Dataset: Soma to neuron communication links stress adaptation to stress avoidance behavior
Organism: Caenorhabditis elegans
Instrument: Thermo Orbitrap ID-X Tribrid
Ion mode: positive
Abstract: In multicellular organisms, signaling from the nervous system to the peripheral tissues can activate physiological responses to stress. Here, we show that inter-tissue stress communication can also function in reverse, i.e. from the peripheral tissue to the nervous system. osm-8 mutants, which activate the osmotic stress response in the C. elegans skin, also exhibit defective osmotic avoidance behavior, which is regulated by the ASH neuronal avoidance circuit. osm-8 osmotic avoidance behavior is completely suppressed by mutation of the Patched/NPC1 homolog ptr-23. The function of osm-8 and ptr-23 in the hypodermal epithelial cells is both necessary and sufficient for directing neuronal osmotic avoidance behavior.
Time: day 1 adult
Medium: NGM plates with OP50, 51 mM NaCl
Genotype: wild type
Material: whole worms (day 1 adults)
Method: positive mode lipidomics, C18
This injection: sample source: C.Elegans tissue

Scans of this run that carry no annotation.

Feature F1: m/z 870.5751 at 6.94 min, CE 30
(184.0737,1.00) (643.4831,0.51) (165.1372,0.41) (260.2858,0.35)

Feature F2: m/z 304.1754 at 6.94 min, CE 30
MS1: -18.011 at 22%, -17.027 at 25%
(159.4099,1.00) (137.7128,0.97) (63.8205,0.96)

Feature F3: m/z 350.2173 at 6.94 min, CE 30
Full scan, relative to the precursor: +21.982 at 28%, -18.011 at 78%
(87.8344,1.00) (62.0364,0.94) (106.2093,0.92) (275.6702,0.86) (97.8594,0.86) (78.4646,0.83) (303.5227,0.82) (199.7720,0.80) (70.1194,0.78)

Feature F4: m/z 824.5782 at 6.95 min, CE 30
(641.4537,1.00) (146.9816,0.55) (765.4456,0.22) (184.0731,0.13) (642.4567,0.12) (619.4728,0.08) (335.2579,0.03) (487.2233,0.03) (93.0698,0.02) (766.4493,0.02)

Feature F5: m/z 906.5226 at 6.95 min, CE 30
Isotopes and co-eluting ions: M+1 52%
(641.4496,1.00) (765.4474,0.37) (146.9818,0.30) (824.5183,0.23) (184.0739,0.22) (894.2729,0.10) (167.0994,0.10) (409.1305,0.10) (232.1760,0.09) (145.9834,0.09)

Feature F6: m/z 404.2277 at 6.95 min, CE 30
(88.1121,1.00) (86.0605,0.53) (87.2402,0.49) (74.0960,0.49) (80.6310,0.45)

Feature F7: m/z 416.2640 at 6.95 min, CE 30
(88.1120,1.00) (115.2200,0.52) (124.4022,0.52) (53.5891,0.51) (320.8798,0.51) (271.1402,0.51) (176.7188,0.47) (94.3200,0.44) (102.6475,0.43)

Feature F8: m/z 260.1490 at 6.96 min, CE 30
(71.1968,1.00) (54.1167,0.99) (238.3735,0.99) (70.0132,0.96) (101.7165,0.96)

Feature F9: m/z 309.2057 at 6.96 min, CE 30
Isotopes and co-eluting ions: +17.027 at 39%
(65.2765,1.00) (188.6655,0.88) (69.6431,0.81) (73.5504,0.79) (71.8028,0.75)

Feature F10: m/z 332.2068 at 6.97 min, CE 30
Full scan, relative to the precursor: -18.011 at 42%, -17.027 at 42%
(169.0870,1.00) (115.2394,0.77) (52.4016,0.67) (51.2685,0.64) (51.0687,0.61) (73.5990,0.60) (101.0598,0.60)

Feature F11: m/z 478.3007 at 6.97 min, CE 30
(88.1119,1.00) (80.2806,0.25) (394.2799,0.24) (99.4853,0.24) (60.1908,0.24) (84.2428,0.22) (51.9155,0.22)

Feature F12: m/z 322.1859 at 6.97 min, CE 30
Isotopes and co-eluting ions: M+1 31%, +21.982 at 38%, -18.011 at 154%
(228.4185,1.00) (74.3417,0.92) (52.4830,0.92) (57.1914,0.91) (112.5043,0.88) (187.4341,0.87) (54.1058,0.84)

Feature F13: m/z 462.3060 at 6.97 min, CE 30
(88.1119,1.00) (102.1275,0.84) (52.9939,0.53) (398.6651,0.49)

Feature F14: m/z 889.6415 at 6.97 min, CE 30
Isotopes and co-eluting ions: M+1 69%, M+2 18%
(184.0736,1.00) (142.0661,0.32) (607.3936,0.30) (542.5853,0.28) (537.7087,0.26)

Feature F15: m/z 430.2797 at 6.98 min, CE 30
(419.6829,1.00) (220.1036,0.88) (195.8525,0.86) (412.0643,0.85) (218.9811,0.84) (79.1042,0.81)

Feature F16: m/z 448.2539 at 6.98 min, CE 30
(88.1121,1.00) (80.8781,0.34) (387.3425,0.32) (64.9758,0.32) (110.8805,0.31) (162.9743,0.30)

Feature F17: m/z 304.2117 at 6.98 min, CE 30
(60.5766,1.00) (254.7610,0.96) (64.8665,0.89) (140.9956,0.89) (125.8216,0.85)

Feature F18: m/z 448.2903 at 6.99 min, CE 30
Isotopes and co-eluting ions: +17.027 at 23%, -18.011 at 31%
(88.1119,1.00) (140.2452,0.54) (73.5403,0.53) (232.7939,0.51) (198.2153,0.50) (51.3254,0.50) (59.8163,0.48)

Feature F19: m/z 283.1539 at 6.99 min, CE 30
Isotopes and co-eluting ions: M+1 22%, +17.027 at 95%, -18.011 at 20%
(50.6534,1.00) (150.4580,0.90) (105.5827,0.85)

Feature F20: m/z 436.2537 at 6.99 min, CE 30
(149.0236,1.00) (56.4500,0.46) (81.6635,0.40) (67.2064,0.38) (69.9807,0.37)

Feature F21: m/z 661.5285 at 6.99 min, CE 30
(184.0731,1.00) (429.0487,0.06) (547.4440,0.05) (90.9711,0.05)

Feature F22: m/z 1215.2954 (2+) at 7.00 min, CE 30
(184.0731,1.00) (641.4595,0.26) (642.4611,0.17) (824.5211,0.13) (524.3158,0.12) (500.3157,0.11) (765.4485,0.09) (802.5413,0.09) (825.5242,0.09) (766.4543,0.06)

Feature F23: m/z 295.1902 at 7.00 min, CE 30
(50.6126,1.00) (115.4502,0.93) (110.9029,0.81)

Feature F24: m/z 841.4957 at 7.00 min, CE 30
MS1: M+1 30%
(184.0732,1.00) (162.9562,0.12) (782.4263,0.08) (185.0772,0.07) (781.4332,0.04) (405.1562,0.03) (302.1949,0.03)

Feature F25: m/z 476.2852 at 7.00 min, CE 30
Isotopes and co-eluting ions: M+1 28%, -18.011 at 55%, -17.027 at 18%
(333.3106,1.00) (146.2413,1.00) (64.0161,0.97) (117.0251,0.95) (101.8004,0.93) (59.1059,0.93) (120.1908,0.91) (64.5655,0.87)

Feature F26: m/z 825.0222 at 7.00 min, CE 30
(641.4537,1.00) (146.9816,0.68) (642.4568,0.43) (765.4459,0.20) (184.0731,0.12) (766.4500,0.10) (619.4718,0.07) (487.2203,0.04) (335.2583,0.03) (93.0697,0.03)

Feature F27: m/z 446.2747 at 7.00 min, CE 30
(386.3419,1.00) (88.1121,0.52) (73.3804,0.39) (232.0904,0.38) (51.2215,0.34) (91.8150,0.33) (116.4562,0.31) (214.4442,0.29)

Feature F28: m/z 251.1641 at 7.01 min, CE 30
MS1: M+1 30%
(51.6636,1.00) (135.3865,0.93) (80.8949,0.90) (104.6496,0.78) (53.6950,0.71) (76.5488,0.69) (223.4409,0.68)

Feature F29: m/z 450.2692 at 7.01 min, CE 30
(88.1122,1.00) (218.2035,0.93) (280.0294,0.89) (113.9423,0.84) (61.9645,0.76)

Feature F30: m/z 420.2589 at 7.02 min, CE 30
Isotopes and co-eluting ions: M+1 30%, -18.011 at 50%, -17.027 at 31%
(341.1829,1.00) (59.4317,0.67) (62.0836,0.62) (125.2959,0.62) (183.4632,0.61) (57.6171,0.60)

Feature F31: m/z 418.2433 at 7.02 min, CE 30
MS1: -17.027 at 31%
(99.0447,1.00) (54.6651,0.89) (52.3746,0.78) (62.3646,0.77) (168.7766,0.73)

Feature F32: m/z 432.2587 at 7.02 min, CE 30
(88.1120,1.00) (102.9019,0.90) (78.8879,0.88) (154.0068,0.77) (188.1476,0.72)

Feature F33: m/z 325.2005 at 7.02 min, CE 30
(165.3535,1.00) (105.9954,0.96) (296.6617,0.90) (169.1595,0.82)

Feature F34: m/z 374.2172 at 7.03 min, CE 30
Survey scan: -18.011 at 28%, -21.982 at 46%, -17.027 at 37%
(222.2745,1.00) (74.0676,0.88) (310.7014,0.86) (81.0435,0.83) (68.0410,0.81)

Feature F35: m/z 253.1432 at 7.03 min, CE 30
(76.8378,1.00) (90.9984,0.93) (56.6763,0.92) (50.6768,0.86) (88.2884,0.82) (70.5193,0.82) (51.1055,0.79)

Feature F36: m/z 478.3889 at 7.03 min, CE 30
(88.1121,1.00) (115.0459,0.86) (69.9617,0.72) (278.0108,0.70)

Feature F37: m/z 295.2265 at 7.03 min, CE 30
(70.5391,1.00) (197.9365,0.92) (52.6561,0.83) (67.3443,0.81)

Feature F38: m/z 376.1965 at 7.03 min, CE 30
(97.0653,1.00) (111.6528,0.71) (99.0438,0.68) (132.2373,0.68) (59.1052,0.67)

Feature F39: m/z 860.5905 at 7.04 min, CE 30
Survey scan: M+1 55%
(184.0732,1.00) (802.5368,0.05)

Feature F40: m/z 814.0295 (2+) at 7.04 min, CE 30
(184.0732,1.00) (641.4542,0.10) (524.3159,0.04) (824.5191,0.04) (642.4507,0.04) (765.4412,0.04) (825.5228,0.03) (185.0772,0.03) (500.3143,0.03)

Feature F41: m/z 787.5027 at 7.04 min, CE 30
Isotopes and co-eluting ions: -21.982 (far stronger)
(184.0730,1.00) (604.4391,0.33) (146.9812,0.25) (86.0963,0.15) (787.5029,0.08) (645.4810,0.07) (185.0769,0.06) (564.8087,0.06) (119.8692,0.06)

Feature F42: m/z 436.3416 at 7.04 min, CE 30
(149.0245,1.00) (224.1511,0.60) (159.4795,0.58) (93.7144,0.57) (161.5822,0.54) (57.8503,0.53)

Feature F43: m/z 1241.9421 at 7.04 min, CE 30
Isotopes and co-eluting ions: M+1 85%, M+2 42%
(184.0732,1.00) (859.5073,0.08) (556.9989,0.07) (479.9967,0.07) (321.7220,0.06) (634.4442,0.06)

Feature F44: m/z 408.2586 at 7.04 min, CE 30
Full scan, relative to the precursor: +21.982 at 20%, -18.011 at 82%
(79.1875,1.00) (157.0005,0.98) (276.6243,0.94) (138.2134,0.88) (145.3608,0.84)

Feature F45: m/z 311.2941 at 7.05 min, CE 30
(93.4261,1.00) (74.7529,0.89) (237.1482,0.87) (169.5375,0.86) (62.4598,0.82)

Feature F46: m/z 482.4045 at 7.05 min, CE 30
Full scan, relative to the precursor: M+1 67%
(133.0860,1.00) (89.0593,0.96) (156.4001,0.43) (81.4455,0.40) (193.1904,0.39) (152.3856,0.38) (58.7468,0.37)

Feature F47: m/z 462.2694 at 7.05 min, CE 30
(177.1172,1.00) (60.2686,0.90) (160.5461,0.88) (330.7832,0.88) (67.1925,0.85) (90.7934,0.81) (52.8465,0.79) (72.3897,0.77)

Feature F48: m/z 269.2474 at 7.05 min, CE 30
(123.0804,1.00) (109.1005,0.86) (101.9175,0.68) (74.6125,0.66)

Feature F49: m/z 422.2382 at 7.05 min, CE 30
(224.3649,1.00) (113.7881,0.99) (97.0913,0.94) (238.8092,0.85) (119.3372,0.84) (347.4555,0.82) (179.3076,0.80) (296.6907,0.80) (194.3269,0.79)

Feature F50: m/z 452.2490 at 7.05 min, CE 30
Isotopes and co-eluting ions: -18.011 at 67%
(138.6847,1.00) (192.1087,0.84) (353.9673,0.83) (62.7871,0.79)

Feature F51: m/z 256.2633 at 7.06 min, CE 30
(256.2628,1.00) (194.0111,0.22) (144.4213,0.22) (73.1493,0.20) (71.2766,0.19) (50.7535,0.19)

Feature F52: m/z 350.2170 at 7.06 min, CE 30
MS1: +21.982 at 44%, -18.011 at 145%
(71.0925,1.00) (72.3033,0.99) (68.8821,0.91) (148.6017,0.87) (278.4503,0.84) (109.7846,0.82)

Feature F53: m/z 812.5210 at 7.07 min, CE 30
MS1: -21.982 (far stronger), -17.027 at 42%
(184.0731,1.00) (629.4554,0.21) (146.9818,0.14) (86.0962,0.12) (184.0525,0.05) (753.4398,0.05) (524.3130,0.04) (641.4488,0.03) (185.0757,0.03) (617.4570,0.03)

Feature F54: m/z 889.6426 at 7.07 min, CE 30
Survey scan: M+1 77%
(184.0734,1.00) (155.1292,0.36) (100.2482,0.32) (182.6832,0.32)

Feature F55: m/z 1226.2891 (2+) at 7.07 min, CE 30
(641.4531,1.00) (642.4589,0.64) (824.5164,0.53) (825.5221,0.49) (765.4472,0.46) (766.4495,0.22) (643.4620,0.17) (826.5340,0.10) (767.4565,0.10) (184.0740,0.09)

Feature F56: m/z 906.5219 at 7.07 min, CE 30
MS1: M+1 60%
(641.4527,1.00) (824.5218,0.36) (765.4516,0.30) (146.9817,0.29) (184.0731,0.24) (619.4794,0.10) (102.1226,0.09) (287.0670,0.09) (149.9987,0.09)

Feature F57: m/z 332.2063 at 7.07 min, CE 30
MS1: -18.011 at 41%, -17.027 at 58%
(106.6651,1.00) (113.0588,0.99) (135.2007,0.98) (120.8181,0.98) (57.8239,0.89) (129.8512,0.82)

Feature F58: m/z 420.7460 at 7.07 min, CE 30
(341.1805,1.00) (394.2797,0.59) (284.9602,0.43) (82.9165,0.41)

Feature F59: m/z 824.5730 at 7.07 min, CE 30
(641.4536,1.00) (146.9816,0.53) (765.4460,0.21) (642.4565,0.13) (184.0731,0.08) (619.4724,0.07) (487.2224,0.03) (766.4442,0.03) (335.2574,0.03) (93.0696,0.02)

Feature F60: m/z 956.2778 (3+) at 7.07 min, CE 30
(956.2822,1.00) (216.1227,0.38) (202.1071,0.16) (284.1861,0.13) (567.3602,0.12) (982.5772,0.11) (850.5550,0.10) (485.2869,0.09) (817.5327,0.09) (533.3299,0.09)

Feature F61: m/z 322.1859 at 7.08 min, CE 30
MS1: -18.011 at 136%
(116.6867,1.00) (79.9501,0.99) (52.6846,0.95) (174.9330,0.89) (80.4774,0.86) (93.8209,0.86) (107.7421,0.85) (282.5958,0.85)

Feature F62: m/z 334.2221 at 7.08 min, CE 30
(97.0647,1.00) (113.0596,0.67) (194.9714,0.38) (56.9806,0.35) (173.8196,0.35) (101.0596,0.34)

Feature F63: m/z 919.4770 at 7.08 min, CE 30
(184.0732,1.00) (300.0139,0.12) (301.0146,0.11) (524.3133,0.09) (500.3139,0.07) (802.5323,0.05) (776.3373,0.03) (525.3235,0.03) (693.5903,0.03) (501.3168,0.03)

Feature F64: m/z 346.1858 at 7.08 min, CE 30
(66.6657,1.00) (87.2997,0.98) (284.2105,0.96) (98.3495,0.96) (98.8687,0.94) (194.6392,0.92)

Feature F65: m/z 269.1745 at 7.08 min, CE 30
(63.6608,1.00) (54.2934,0.89) (109.1015,0.87) (243.8261,0.85) (53.3344,0.84) (115.3440,0.83) (51.6988,0.81) (112.4856,0.81) (96.5764,0.79) (239.0787,0.75)

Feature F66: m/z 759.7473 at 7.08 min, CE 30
(184.0740,1.00) (618.5181,0.94) (123.1170,0.76) (285.1829,0.67) (619.4741,0.52) (109.1016,0.40) (730.5943,0.40) (95.0852,0.39)

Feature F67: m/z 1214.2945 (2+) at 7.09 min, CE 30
(184.0732,1.00) (641.4538,0.45) (824.5178,0.20) (642.4544,0.18) (765.4524,0.18) (524.3140,0.17) (802.5357,0.15) (825.5323,0.11) (500.3133,0.10) (766.4517,0.08)

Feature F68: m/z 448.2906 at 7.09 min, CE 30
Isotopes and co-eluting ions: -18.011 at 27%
(88.1120,1.00) (52.0424,0.75) (68.9735,0.72) (127.1579,0.71) (153.9109,0.66)

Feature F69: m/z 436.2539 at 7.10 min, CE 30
(149.0239,1.00) (99.0439,0.82) (196.8066,0.70) (51.9784,0.68)

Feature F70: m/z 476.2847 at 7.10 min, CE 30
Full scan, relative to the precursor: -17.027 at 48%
(269.0383,1.00) (63.3182,0.98) (104.4578,0.98) (111.3591,0.98) (172.2043,0.96) (89.5132,0.91) (60.9222,0.91) (185.3107,0.85)

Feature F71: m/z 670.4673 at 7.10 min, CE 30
(596.9984,1.00) (116.9449,0.96) (326.7890,0.93) (91.8883,0.85)

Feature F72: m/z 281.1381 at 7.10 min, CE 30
(104.9923,1.00) (68.9825,0.66) (145.4178,0.65) (163.9376,0.62) (111.6851,0.61)

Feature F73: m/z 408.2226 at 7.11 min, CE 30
(54.1577,1.00) (405.5587,0.98) (333.5281,0.92) (67.9167,0.91) (67.9435,0.88) (80.6822,0.82)

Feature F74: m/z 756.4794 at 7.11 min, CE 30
(615.5019,1.00) (184.0734,0.59) (277.2174,0.45) (105.0708,0.33) (101.9390,0.31) (80.1126,0.27) (204.2321,0.24) (189.0361,0.24) (189.1551,0.23)

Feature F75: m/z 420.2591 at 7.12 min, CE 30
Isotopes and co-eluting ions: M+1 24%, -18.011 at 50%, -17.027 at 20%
(341.1754,1.00) (99.0442,0.86) (56.9830,0.81) (327.0110,0.75) (62.0431,0.64)

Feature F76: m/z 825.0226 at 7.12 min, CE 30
(641.4539,1.00) (146.9816,0.64) (642.4570,0.42) (184.0732,0.19) (765.4470,0.18) (766.4492,0.10) (619.4709,0.07) (487.2240,0.04) (93.0699,0.03) (335.2597,0.03)

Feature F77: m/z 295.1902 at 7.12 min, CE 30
(123.0804,1.00) (245.2402,0.92) (130.8497,0.89) (147.8642,0.89) (172.8548,0.86) (80.0346,0.79) (73.0178,0.78)

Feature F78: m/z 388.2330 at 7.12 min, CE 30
(88.1121,1.00) (321.4882,0.38) (265.1411,0.35) (193.2480,0.35) (53.4338,0.31)

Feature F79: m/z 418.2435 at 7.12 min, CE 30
(88.1121,1.00) (306.1811,0.58) (102.1277,0.57) (94.1035,0.57) (97.0304,0.54) (311.2541,0.50)

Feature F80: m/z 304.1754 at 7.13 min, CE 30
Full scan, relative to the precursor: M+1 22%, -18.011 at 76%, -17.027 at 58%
(70.1835,1.00) (50.9245,0.97) (219.6480,0.96) (53.5291,0.92) (209.6881,0.86)

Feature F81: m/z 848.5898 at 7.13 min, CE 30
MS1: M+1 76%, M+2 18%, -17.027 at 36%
(184.0732,1.00) (665.4550,0.15) (146.9822,0.08) (790.5493,0.05) (747.7701,0.04) (428.8351,0.03) (476.8121,0.03) (421.4608,0.03) (310.9183,0.02)

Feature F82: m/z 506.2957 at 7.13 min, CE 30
(88.1119,1.00) (330.1826,0.56) (95.9781,0.51) (83.1018,0.51)

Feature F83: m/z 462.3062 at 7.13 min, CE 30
(88.1120,1.00) (266.7963,0.96) (343.8710,0.89) (86.7718,0.86) (70.2944,0.84) (50.8169,0.84) (153.7708,0.82) (87.2365,0.79)

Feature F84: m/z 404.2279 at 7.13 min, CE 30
(88.1119,1.00) (58.9977,0.76) (111.4731,0.63)

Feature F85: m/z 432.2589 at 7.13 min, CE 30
(88.1120,1.00) (371.7078,0.49) (411.8723,0.47) (97.0649,0.43)

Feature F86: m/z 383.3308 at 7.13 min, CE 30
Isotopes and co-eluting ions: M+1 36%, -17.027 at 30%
(383.3297,1.00) (85.9836,0.32)

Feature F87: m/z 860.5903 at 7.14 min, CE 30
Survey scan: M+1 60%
(184.0732,1.00) (802.5370,0.05)

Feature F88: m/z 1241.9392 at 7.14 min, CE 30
(184.0745,1.00) (563.1786,0.73) (355.8862,0.70) (285.0846,0.70) (1003.3297,0.67) (882.6309,0.67) (352.7820,0.61) (238.9543,0.55)

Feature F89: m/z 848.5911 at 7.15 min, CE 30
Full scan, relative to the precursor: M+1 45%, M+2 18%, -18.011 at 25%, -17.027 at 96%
(667.4693,1.00) (184.0730,0.79) (146.9817,0.58) (791.4598,0.20) (645.4847,0.10) (185.0767,0.08) (666.4697,0.06) (121.1009,0.03) (196.0798,0.03) (698.8724,0.03)

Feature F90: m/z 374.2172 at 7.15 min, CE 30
(88.1118,1.00) (83.3405,0.94) (52.2493,0.71) (220.1696,0.65)

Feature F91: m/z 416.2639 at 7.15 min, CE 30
(88.1122,1.00) (96.8606,0.75) (225.0860,0.74)

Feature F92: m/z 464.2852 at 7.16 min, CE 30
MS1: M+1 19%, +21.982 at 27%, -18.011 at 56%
(98.0073,1.00) (311.9202,0.86) (150.8222,0.82) (200.7992,0.78)

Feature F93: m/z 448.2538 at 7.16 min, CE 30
(88.1117,1.00) (187.5026,0.46) (445.3264,0.45) (82.2907,0.41) (93.3577,0.41) (67.5344,0.39) (108.6814,0.38)

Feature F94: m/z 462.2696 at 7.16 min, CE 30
(88.1120,1.00) (288.0059,0.79) (102.1274,0.75) (54.9570,0.65) (120.0776,0.62)

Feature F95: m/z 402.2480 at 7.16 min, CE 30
(88.1119,1.00) (143.8645,0.90) (57.9101,0.86) (182.3912,0.79) (51.3763,0.71) (180.4018,0.69) (312.5574,0.69)

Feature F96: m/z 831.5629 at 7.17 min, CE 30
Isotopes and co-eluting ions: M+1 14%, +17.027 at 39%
(184.0732,1.00) (185.0766,0.29) (186.0777,0.17) (124.9995,0.03)

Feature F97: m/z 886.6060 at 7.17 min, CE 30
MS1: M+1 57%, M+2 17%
(184.0732,1.00) (828.5517,0.03) (124.9995,0.03)

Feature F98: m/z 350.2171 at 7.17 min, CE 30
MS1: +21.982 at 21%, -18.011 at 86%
(269.6776,1.00) (112.3304,0.96) (64.2517,0.94) (70.5590,0.86) (98.1101,0.84) (142.6760,0.83)

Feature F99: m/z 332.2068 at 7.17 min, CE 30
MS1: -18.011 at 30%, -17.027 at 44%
(304.7140,1.00) (169.0854,0.94) (70.7329,0.89) (59.8675,0.76) (277.6037,0.75) (109.8173,0.73)

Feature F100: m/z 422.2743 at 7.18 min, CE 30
(366.3373,1.00) (128.1072,0.37) (173.2073,0.29) (162.0666,0.29)

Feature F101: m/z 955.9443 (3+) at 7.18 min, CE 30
(955.9442,1.00) (285.1817,0.48) (1453.5625,0.43) (737.1258,0.43) (380.3107,0.41) (791.2299,0.39)

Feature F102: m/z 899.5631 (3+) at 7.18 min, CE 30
(899.5668,1.00) (216.1229,0.86) (298.2024,0.23) (533.3326,0.22) (1548.9556,0.21) (285.1818,0.21) (202.1074,0.21) (828.5300,0.21) (828.1901,0.20) (581.3806,0.20)

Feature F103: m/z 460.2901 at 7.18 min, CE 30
(159.0654,1.00) (102.1276,0.54) (383.3183,0.51) (199.9149,0.48)

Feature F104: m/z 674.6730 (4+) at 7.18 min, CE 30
(674.6743,1.00) (621.3974,0.94) (216.1237,0.82) (550.8557,0.74) (285.1844,0.72) (699.4019,0.69) (391.7452,0.69) (800.5048,0.68) (639.4003,0.66) (2308.0654,0.62)

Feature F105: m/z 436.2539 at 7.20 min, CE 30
(149.0234,1.00) (393.5086,0.48) (51.4353,0.48) (55.1340,0.45) (65.5081,0.45)

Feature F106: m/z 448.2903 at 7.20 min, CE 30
(88.1122,1.00) (105.9341,0.42) (59.7938,0.42) (64.1273,0.40) (95.6825,0.40) (135.8418,0.37) (58.7603,0.36)

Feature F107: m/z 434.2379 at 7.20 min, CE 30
(88.1122,1.00) (343.1946,0.79) (340.9761,0.66) (235.8937,0.57)

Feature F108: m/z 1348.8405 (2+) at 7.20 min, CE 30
(1348.8474,1.00) (216.1237,0.35) (298.2012,0.22) (202.1083,0.13) (858.0554,0.13) (285.1805,0.13) (435.8485,0.12) (1545.1047,0.12) (1073.6157,0.12) (2335.9636,0.11)

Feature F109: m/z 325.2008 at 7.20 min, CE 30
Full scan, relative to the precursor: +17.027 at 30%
(244.6809,1.00) (60.7911,0.86)

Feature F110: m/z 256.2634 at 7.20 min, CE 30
(256.2623,1.00) (99.8485,0.16) (69.0234,0.15) (54.4683,0.14) (59.5394,0.14) (113.2518,0.14) (61.0963,0.14) (57.3832,0.13) (55.0942,0.13) (243.0271,0.13)

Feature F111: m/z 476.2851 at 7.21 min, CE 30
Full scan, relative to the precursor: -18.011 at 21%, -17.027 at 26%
(109.5914,1.00) (68.3303,0.98) (293.4606,0.93) (206.6319,0.91) (429.7807,0.91) (211.0172,0.84)

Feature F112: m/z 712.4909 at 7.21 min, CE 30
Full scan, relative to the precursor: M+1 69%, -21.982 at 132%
(299.2570,1.00) (583.4744,0.97) (460.4139,0.68) (408.9157,0.62)

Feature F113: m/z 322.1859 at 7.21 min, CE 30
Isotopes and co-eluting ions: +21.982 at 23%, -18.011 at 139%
(90.5965,1.00) (58.3837,0.98) (106.6561,0.95) (85.6516,0.92) (237.8440,0.91)

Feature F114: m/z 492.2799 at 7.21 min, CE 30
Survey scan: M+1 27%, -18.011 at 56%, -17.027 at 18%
(392.0210,1.00) (86.0257,0.82) (76.0367,0.81) (187.8595,0.78) (183.9800,0.78)

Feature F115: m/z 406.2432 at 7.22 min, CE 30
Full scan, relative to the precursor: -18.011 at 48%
(97.0645,1.00) (144.8159,0.93) (171.8779,0.83) (169.0557,0.82) (110.8599,0.80) (90.8713,0.71)

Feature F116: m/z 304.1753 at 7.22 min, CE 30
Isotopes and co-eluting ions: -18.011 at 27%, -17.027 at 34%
(264.7785,1.00) (143.0264,1.00) (273.0788,0.94) (89.9531,0.87) (103.9365,0.85) (116.1477,0.80)

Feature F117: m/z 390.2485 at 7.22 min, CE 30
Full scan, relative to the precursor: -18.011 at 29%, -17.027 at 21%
(149.0232,1.00) (78.3828,0.22) (237.4058,0.21) (90.7646,0.21) (57.0696,0.21) (93.1705,0.20) (52.5170,0.20)

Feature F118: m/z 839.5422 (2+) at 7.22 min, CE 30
(184.0731,1.00) (667.4698,0.25) (850.5396,0.11) (524.3130,0.09) (791.4624,0.08) (526.3308,0.08) (668.4816,0.08) (828.5529,0.05) (185.0770,0.05) (792.4686,0.04)
